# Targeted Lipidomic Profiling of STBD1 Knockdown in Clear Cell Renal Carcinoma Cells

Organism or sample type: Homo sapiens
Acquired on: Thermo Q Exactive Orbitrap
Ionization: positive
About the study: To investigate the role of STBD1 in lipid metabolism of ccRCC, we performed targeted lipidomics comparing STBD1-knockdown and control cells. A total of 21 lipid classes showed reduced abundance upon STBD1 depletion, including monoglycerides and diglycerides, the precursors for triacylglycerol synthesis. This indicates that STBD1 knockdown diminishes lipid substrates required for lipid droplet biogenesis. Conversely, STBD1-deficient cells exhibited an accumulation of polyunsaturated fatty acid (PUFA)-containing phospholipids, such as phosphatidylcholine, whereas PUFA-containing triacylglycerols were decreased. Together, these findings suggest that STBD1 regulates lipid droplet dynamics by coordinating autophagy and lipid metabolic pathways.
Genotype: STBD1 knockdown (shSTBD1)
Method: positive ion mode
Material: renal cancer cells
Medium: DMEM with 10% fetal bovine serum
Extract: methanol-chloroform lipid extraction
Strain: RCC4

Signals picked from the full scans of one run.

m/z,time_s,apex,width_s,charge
383.3997,174,5.7e4,11,-
444.3800,174,5.5e4,10,-
356.3888,174,4.4e4,11,-
687.8372,174,4.0e4,13,3
249.1701,174,3.9e4,10,-
386.3261,174,3.4e4,11,-
854.6319,174,3.0e4,25,2
575.7660,174,2.6e4,13,3
457.4731,176,2.2e5,13,1
811.6088,176,8.4e4,23,-
508.3769,176,6.9e4,15,1
266.1524,176,4.1e4,10,-
595.4478,176,3.2e4,10,-
927.6791,176,3.2e4,13,2
832.6189,177,4.6e4,20,2
673.1622,177,3.6e4,18,3
356.3525,179,1.1e5,10,1
351.3736,179,3.5e4,11,-
736.8704,179,2.5e4,20,-
642.5157,180,4.1e4,13,1
340.3577,180,4.0e4,8,-
344.2620,180,3.6e4,13,1
609.7886,180,3.3e4,28,3
428.4103,180,3.0e4,15,-
411.3084,182,2.5e5,12,1
812.1103,182,3.2e4,23,-
906.1676,182,3.0e4,28,-
721.8599,182,2.8e4,20,-
538.3877,182,2.4e4,15,-
510.3926,184,1.8e5,16,1
510.2940,184,3.8e4,12,-
653.2832,184,3.6e4,13,1
617.5835,184,3.5e4,16,1
658.4865,184,3.5e4,28,3
466.3299,185,4.3e5,12,1
810.6056,185,1.8e5,24,2
488.3134,185,4.1e4,12,1
598.4896,185,3.6e4,13,1
595.1132,185,2.8e4,23,-
222.1828,187,6.2e4,11,-
643.8114,187,4.6e4,25,3
453.1680,187,3.5e4,58,-
883.6529,187,3.5e4,26,2
898.6048,187,3.1e4,21,2
424.2825,189,4.1e5,11,1
244.1907,189,2.9e5,11,1
266.1726,189,2.9e5,11,1
362.3029,189,2.2e5,11,1
431.3847,189,2.1e5,11,1
430.3643,189,2.0e5,11,1
445.4002,189,1.1e5,11,-
417.3688,189,8.9e4,11,-
287.2216,189,8.9e4,11,1
227.2117,189,7.3e4,11,-
220.1670,189,6.8e4,11,-
245.1747,189,5.2e4,11,-
854.5789,189,4.1e4,18,2
554.4632,189,3.5e4,13,1
876.5909,189,3.3e4,21,2
272.2300,189,2.9e4,11,-
566.4309,189,2.8e4,25,-
354.4095,189,2.8e4,11,-
340.3211,189,2.6e4,10,-
793.6281,189,2.5e4,8,-
707.1844,189,2.4e4,28,3
250.1777,190,6.2e5,11,1
221.1750,190,2.8e5,11,-
211.1693,190,1.6e5,11,-
573.5571,190,1.0e5,11,1
226.1801,190,9.5e4,13,1
298.3468,190,8.8e4,10,-
840.6298,190,8.2e4,26,2
236.1619,190,8.0e4,11,-
294.1675,190,6.9e4,11,-
237.1489,190,6.6e4,11,-
210.1853,190,5.1e4,11,-
334.3082,190,4.7e4,11,-
227.1641,190,4.3e4,11,-
229.1799,190,3.1e4,11,-
956.7003,190,2.9e4,15,2
912.6735,190,2.6e4,25,2
391.3418,192,3.3e5,10,1
468.3457,192,1.4e5,10,1
429.2980,192,7.7e4,10,1
832.5646,192,5.4e4,21,2
408.3686,192,4.6e4,11,-
580.4376,192,3.2e4,13,3
264.1570,192,3.1e4,11,-
934.6868,192,2.9e4,26,-
360.3625,192,2.8e4,10,-
741.2077,192,2.6e4,20,3
538.4446,194,1.2e5,11,1
539.3497,194,7.8e4,10,1
692.5097,194,3.6e4,16,3
861.6394,195,3.5e4,25,2
811.5544,195,2.5e4,20,-
629.1361,197,3.5e4,28,3
614.4605,197,3.0e4,25,-
935.1883,197,2.9e4,26,-
368.4254,197,2.5e4,11,-
